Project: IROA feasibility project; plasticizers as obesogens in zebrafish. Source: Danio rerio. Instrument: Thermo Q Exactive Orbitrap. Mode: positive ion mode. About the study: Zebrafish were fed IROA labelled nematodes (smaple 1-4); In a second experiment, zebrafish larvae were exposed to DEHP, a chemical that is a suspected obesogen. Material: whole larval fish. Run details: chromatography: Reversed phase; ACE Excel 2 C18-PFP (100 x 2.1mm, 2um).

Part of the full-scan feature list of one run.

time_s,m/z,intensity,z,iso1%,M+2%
46,188.035,1.9e5,1,12,-
46,150.112,1.8e5,-,-,-
46,122.586,1.8e5,-,-,-
46,198.084,7.8e4,-,-,-
46,164.109,6.4e4,-,-,-
46,118.061,1.9e5,-,-,-
46,76.076,6.7e4,-,-,-
46,191.066,3.7e4,-,-,-
46,177.007,2.9e5,-,-,-
46,93.055,1.8e5,-,-,-
46,365.105,1.6e5,-,-,-
46,192.979,1.4e5,-,-,-
46,112.028,1.3e5,-,-,-
46,189.134,1.2e5,-,-,-
46,107.031,8.0e4,-,-,-
46,248.087,4.6e4,-,-,-
46,136.097,4.2e4,-,-,-
46,186.159,3.7e4,-,-,-
47,211.551,2.4e5,2,18,-
47,360.149,2.2e5,1,15,-
47,207.098,1.9e5,1,9,-
47,200.044,9.9e4,2,16,-
47,237.062,5.9e4,-,-,-
47,75.044,5.7e4,-,-,-
47,220.557,4.8e4,-,-,-
47,164.128,2.2e5,1,8,-
47,86.060,9.5e4,-,-,-
47,204.097,7.5e4,-,-,-
47,356.076,1.2e5,1,14,-
47,79.520,9.6e4,-,-,-
47,177.134,9.4e4,1,14,-
47,274.092,5.3e4,-,-,-
47,332.093,3.9e4,-,-,-
47,90.092,3.8e4,-,-,-
47,310.112,2.7e5,1,12,-
47,87.044,1.5e5,-,-,-
47,134.117,9.0e4,-,-,-
47,292.103,7.0e4,-,-,-
47,152.584,6.7e4,-,-,-
47,142.962,6.4e4,-,-,-
47,183.539,4.0e4,-,-,-
48,235.165,2.0e5,-,-,-
48,143.579,1.8e5,-,-,-
48,195.047,1.5e5,2,16,-
48,137.527,1.2e5,-,-,-
48,116.046,1.0e5,-,-,-
48,86.060,9.3e4,-,-,-
48,114.055,8.4e4,-,-,-
48,181.033,8.2e4,-,-,-
48,205.081,7.6e4,-,-,-
48,223.987,6.1e4,-,-,-
48,102.536,4.2e4,-,-,-
48,218.113,5.6e4,-,-,-
48,90.504,3.7e4,-,-,-
48,128.521,1.2e5,-,-,-
48,225.120,7.9e4,2,18,-
48,152.947,4.4e4,-,-,-
48,148.113,6.7e4,-,-,-
48,198.062,3.8e4,-,-,-
48,153.769,3.7e4,-,-,-
49,82.022,3.7e4,-,-,-
49,105.104,1.4e5,-,-,-
49,243.183,9.3e4,-,-,-
49,163.060,4.0e4,-,-,-
49,245.179,3.9e4,-,-,-
49,191.102,1.7e5,1,7,-
49,150.022,3.8e4,-,-,-
49,89.035,1.4e5,-,-,-
49,115.086,1.3e5,-,-,-
49,275.134,5.1e4,-,-,-
49,200.996,4.1e4,-,-,-
49,124.526,3.8e4,-,-,-
49,200.076,3.6e4,-,-,-
50,81.014,6.6e4,-,-,-
50,298.096,4.5e4,-,-,-
50,90.504,4.4e4,-,-,-
50,97.029,2.4e5,-,-,-
50,527.159,1.7e5,-,-,-
50,264.076,3.8e4,-,-,-
50,70.065,1.7e5,-,-,-
50,522.201,1.5e5,1,25,-
50,138.052,1.3e5,-,-,-
50,204.171,8.7e4,-,-,-
50,280.050,6.4e4,-,-,-
50,117.068,4.3e4,-,-,-
50,127.039,2.1e5,1,8,-
50,325.113,1.3e5,1,17,-
50,223.074,4.0e4,-,-,-
51,145.049,1.8e5,1,8,-
51,129.102,1.1e5,-,-,-
51,221.112,6.7e4,-,-,-
51,128.056,6.0e4,-,-,-
51,365.105,2.5e5,1,13,-
51,85.028,1.7e5,-,-,-
51,528.160,3.6e4,1,28,-
51,196.081,1.1e5,-,-,-
51,200.043,9.2e4,-,-,-
51,211.551,5.3e4,2,44,-
51,360.150,4.3e4,-,-,-
52,248.124,2.5e5,1,10,-
52,147.076,1.6e5,-,-,-
52,92.522,1.7e5,-,-,-
53,112.062,1.5e5,-,-,-
53,274.157,7.0e4,-,-,-
53,264.118,6.2e4,-,-,-
53,123.594,5.1e4,-,-,-
53,89.035,1.5e5,-,-,-
53,271.138,1.2e5,1,6,-
53,252.174,9.3e4,-,-,-
53,235.092,8.4e4,-,-,-
53,148.039,5.1e4,-,-,-
53,154.967,5.0e4,-,-,-
53,72.055,3.8e4,-,-,-
53,266.164,2.0e5,-,-,-
53,136.092,2.0e5,-,-,-
53,288.147,1.9e5,-,-,-
53,249.155,1.7e5,1,10,-
53,263.146,1.6e5,1,9,-
53,139.963,1.6e5,-,-,-
53,106.086,1.3e5,-,-,-
53,117.102,1.2e5,-,-,-
53,291.165,6.3e4,-,-,-
53,269.184,5.6e4,-,-,-
53,285.128,2.0e5,-,-,-
53,170.032,1.6e5,-,-,-
53,162.076,1.5e5,-,-,-
53,139.067,9.4e4,-,-,-
53,173.051,8.8e4,-,-,-
53,160.133,8.3e4,-,-,-
53,126.972,4.1e4,-,-,-
53,202.597,4.0e4,-,-,-
53,175.107,3.9e4,-,-,-
54,118.984,4.2e4,-,-,-
54,180.990,1.0e5,1,11,-
54,116.107,8.0e4,-,-,-
54,205.081,5.9e4,-,-,-
54,218.113,5.7e4,-,-,-
54,97.968,4.3e4,-,-,-
54,214.051,4.1e4,-,-,-
54,76.076,3.7e4,-,-,-
55,90.092,2.7e5,1,5,-
55,353.089,5.3e4,2,29,-
55,191.102,2.3e5,1,7,-
55,136.048,2.2e5,1,4,-
55,117.085,2.1e5,-,-,-
55,152.022,5.5e4,-,-,-
55,160.102,1.0e5,2,15,-
56,127.072,1.0e5,-,-,-
56,171.027,9.6e4,-,-,-
56,196.100,4.3e4,-,-,-
56,151.097,3.6e4,-,-,-
56,193.989,6.8e4,-,-,-
57,82.026,1.7e5,-,-,-
57,184.094,4.9e4,-,-,-
57,102.535,3.8e4,-,-,-
57,127.050,3.6e4,-,-,-
58,166.102,8.4e4,2,15,-
58,138.055,8.4e4,-,-,-
58,219.098,7.7e4,-,-,-
58,140.043,4.3e4,-,-,-
58,160.037,4.1e4,-,-,-
59,282.117,1.2e5,1,12,-
59,181.049,4.0e4,-,-,-
60,162.008,1.2e5,-,-,-
60,157.973,9.5e4,-,-,-
60,100.529,3.7e4,-,-,-
60,144.102,8.4e4,-,-,-
60,249.107,5.5e4,-,-,-
61,175.107,9.8e4,-,-,-
61,126.027,6.4e4,-,-,-
61,104.045,5.2e4,-,-,-
61,102.518,4.3e4,-,-,-
62,174.105,3.8e4,-,-,-
62,147.112,9.5e4,-,-,-
62,169.094,9.0e4,-,-,-
62,117.102,7.1e4,-,-,-
62,129.102,1.1e5,1,6,-
62,125.515,9.5e4,-,-,-
62,157.011,7.9e4,-,-,-
63,116.510,7.8e4,-,-,-
63,121.072,5.9e4,-,-,-
63,216.072,4.0e4,-,-,-
64,110.071,1.1e5,-,-,-
64,195.620,1.0e5,2,14,-
64,156.076,3.9e4,-,-,-
64,173.164,1.7e5,1,10,-
64,185.064,1.2e5,-,-,-
64,220.068,9.9e4,1,10,-
64,180.076,4.4e4,-,-,-
65,142.525,9.6e4,-,-,-
65,304.994,3.9e4,-,-,-
65,163.039,2.4e5,2,14,-
65,289.023,9.0e4,1,12,-
65,126.066,8.7e4,-,-,-
65,157.050,8.6e4,-,-,-
65,172.044,8.1e4,1,15,-
65,169.050,4.4e4,-,-,-
65,90.502,3.7e4,-,-,-
65,79.520,1.1e5,-,-,-
65,102.535,7.1e4,-,-,-
65,141.054,6.8e4,-,-,-
65,171.025,4.8e4,-,-,-
65,122.586,4.4e4,-,-,-
65,80.050,4.0e4,-,-,-
65,142.047,6.5e4,-,-,-
66,123.103,4.0e4,-,-,-
66,90.548,4.3e4,-,-,-
67,158.105,5.0e4,-,-,-
67,145.594,6.0e4,-,-,-
67,123.055,4.1e4,-,-,-
67,82.022,4.0e4,-,-,-
68,255.096,1.1e5,1,12,-
68,74.096,3.0e5,1,6,-
68,167.110,4.7e4,-,-,-
68,80.021,2.4e5,-,-,-
68,88.506,7.5e4,-,-,-
68,138.058,4.6e4,-,-,-
68,110.017,4.6e4,-,-,-
68,118.025,4.5e4,-,-,-
69,92.522,1.9e5,-,-,-
69,240.986,1.0e5,-,-,-
69,106.517,8.9e4,-,-,-
69,118.508,5.0e4,-,-,-
69,90.548,4.5e4,-,-,-
69,203.999,3.7e4,-,-,-
69,116.005,2.5e5,-,-,-
69,139.054,2.0e5,-,-,-
69,124.079,1.9e5,-,-,-
69,127.513,1.4e5,-,-,-
69,178.946,1.3e5,-,-,-
69,180.984,1.1e5,1,18,-
69,107.000,1.0e5,-,-,-
69,100.014,1.0e5,-,-,-
69,176.128,8.8e4,-,-,-
69,137.001,8.7e4,-,-,-
69,102.003,7.1e4,-,-,-
69,116.977,6.7e4,-,-,-
69,219.972,6.2e4,-,-,-
69,146.007,6.0e4,-,-,-
69,130.590,5.6e4,-,-,-
69,196.956,4.5e4,-,-,-
69,129.102,2.6e5,-,-,-
69,121.096,1.1e5,-,-,-
69,123.103,6.6e4,-,-,-
69,90.504,5.0e4,-,-,-
69,109.521,4.4e4,-,-,-
70,268.112,6.2e4,-,-,-
70,244.128,6.0e4,-,-,-
70,173.092,4.3e4,-,-,-
70,187.107,2.0e5,1,11,-
70,205.118,1.6e5,1,11,-
70,159.113,7.5e4,-,-,-
70,82.023,4.7e4,-,-,-
70,174.991,2.6e5,1,6,-
70,106.023,1.3e5,-,-,-
70,172.116,1.3e5,-,-,-
70,94.515,7.2e4,-,-,-
70,119.018,6.0e4,-,-,-
70,112.050,4.9e4,-,-,-
70,165.007,4.3e4,-,-,-
70,190.963,4.2e4,-,-,-
70,257.670,4.0e4,-,-,-
70,152.002,5.9e4,-,-,-
71,170.012,9.4e4,-,-,-
71,128.986,5.2e4,-,-,-
71,188.022,1.2e5,-,-,-
71,146.997,4.6e4,-,-,-
72,193.001,1.4e5,-,-,-
72,135.003,5.7e4,-,-,-
72,115.530,4.2e4,-,-,-
74,146.117,2.2e5,1,7,-
74,141.065,4.3e4,-,-,-
74,189.123,4.7e4,-,-,-
75,117.017,4.4e4,-,-,-
76,143.039,5.5e4,-,-,-
76,159.112,8.0e4,-,-,-
76,244.129,5.1e4,-,-,-
77,82.537,2.0e5,-,-,-
77,145.035,1.3e5,-,-,-
77,211.002,5.4e4,-,-,-
78,219.133,6.0e4,1,13,-
78,159.100,3.9e4,-,-,-
79,161.003,4.0e4,-,-,-
79,162.076,4.7e4,-,-,-
79,164.994,5.2e4,-,-,-
80,108.536,3.9e4,-,-,-
81,90.550,3.8e4,-,-,-
82,148.019,7.9e4,-,-,-
82,82.026,1.2e5,-,-,-
83,226.974,3.8e4,-,-,-
84,134.045,2.2e5,1,5,-
84,198.037,1.0e5,-,-,-
84,125.515,4.3e4,-,-,-
84,158.045,1.4e5,1,6,-
84,137.023,1.3e5,-,-,-
85,82.537,1.3e5,-,-,-
86,136.062,1.8e5,1,7,-
86,107.070,6.6e4,-,-,-
86,124.097,5.4e4,-,-,-
86,183.988,9.2e4,-,-,-
86,100.932,3.7e4,-,-,-
87,153.053,2.1e5,-,-,-
87,291.117,6.8e4,-,-,-
87,236.008,4.2e4,-,-,-
87,90.504,4.0e4,-,-,-
87,197.115,6.0e4,-,-,-
87,198.062,7.5e4,-,-,-
88,150.078,6.3e4,-,-,-
88,130.602,7.8e4,-,-,-
89,173.092,6.4e4,-,-,-
90,102.535,4.4e4,-,-,-
91,120.077,5.5e4,-,-,-
92,308.089,5.7e4,-,-,-
92,130.098,5.0e4,-,-,-
93,112.050,2.3e5,1,5,-
94,244.092,3.0e5,1,11,-
94,169.061,9.9e4,1,8,-
94,124.063,8.0e4,-,-,-
95,146.092,4.2e4,-,-,-
96,90.976,1.1e5,-,-,-
96,172.977,5.4e4,-,-,-
96,257.096,4.2e4,-,-,-
97,79.520,8.4e4,-,-,-
97,115.039,1.7e5,-,-,-
98,114.531,4.6e4,-,-,-
98,129.055,7.3e4,-,-,-
98,113.060,1.9e5,-,-,-
100,90.020,7.1e4,-,-,-
100,126.027,3.9e4,-,-,-
100,125.032,1.8e5,-,-,-
100,103.050,1.3e5,-,-,-
101,118.122,3.9e4,-,-,-
102,89.071,7.3e4,-,-,-
102,349.053,6.0e4,1,13,-
103,190.143,5.5e4,-,-,-
104,189.123,6.6e4,-,-,-
104,155.031,5.6e4,-,-,-
105,124.526,4.0e4,-,-,-
105,152.031,7.8e4,-,-,-
105,134.534,7.0e4,-,-,-
105,115.520,4.5e4,-,-,-
106,101.034,4.0e4,-,-,-
106,185.030,3.8e4,-,-,-
107,193.623,5.4e4,2,19,-
108,129.055,5.3e4,-,-,-
108,147.065,4.4e4,-,-,-
109,121.072,1.4e5,-,-,-
109,361.183,1.1e5,1,17,-
109,149.024,9.9e4,-,-,-
109,451.021,4.4e4,-,-,-
109,154.050,3.8e4,-,-,-
109,297.003,3.6e4,-,-,-
110,317.051,1.8e5,1,6,-
110,215.078,1.1e5,-,-,-
110,194.523,7.6e4,-,-,-
110,176.998,6.1e4,-,-,-
110,210.039,4.5e4,-,-,-
110,269.018,4.1e4,-,-,-
110,293.999,3.0e5,1,6,7
110,283.007,3.0e5,-,-,-
110,116.024,2.3e5,1,8,-
110,419.083,1.5e5,-,-,-
110,237.010,1.4e5,-,-,-
110,133.032,1.4e5,-,-,-
110,435.047,1.4e5,-,-,-
110,255.011,1.2e5,-,-,-
110,244.112,1.1e5,-,-,-
110,226.013,9.2e4,1,15,-
110,243.018,9.1e4,-,-,-
110,72.007,7.9e4,-,-,-
110,237.000,7.6e4,-,-,-
110,278.027,6.9e4,-,-,-
110,137.015,6.9e4,-,-,-
110,151.042,6.5e4,-,-,-
110,140.534,5.6e4,-,-,-
110,217.526,5.3e4,1,24,-
110,247.998,5.1e4,-,-,-
110,180.040,5.0e4,-,-,-
110,156.509,4.6e4,-,-,-
110,158.030,4.6e4,-,-,-
110,126.514,7.4e4,-,-,-
110,146.020,7.1e4,-,-,-
110,232.076,5.5e4,-,-,-
110,136.039,5.0e4,-,-,-
110,157.027,4.3e4,-,-,-
110,160.532,3.8e4,-,-,-
110,128.009,7.5e4,-,-,-
110,297.971,4.3e4,-,-,-
111,119.090,1.2e5,1,9,-
111,116.013,4.5e4,-,-,-
111,128.107,5.2e4,-,-,-
111,244.129,6.5e4,-,-,-
111,190.499,3.8e4,-,-,-
112,168.065,8.4e4,-,-,-
114,247.128,4.0e4,-,-,-
115,187.986,1.1e5,-,-,-
115,273.653,4.6e4,-,-,-
116,175.107,1.3e5,1,12,-
117,139.050,2.4e5,1,6,-
118,182.104,1.6e5,1,7,-
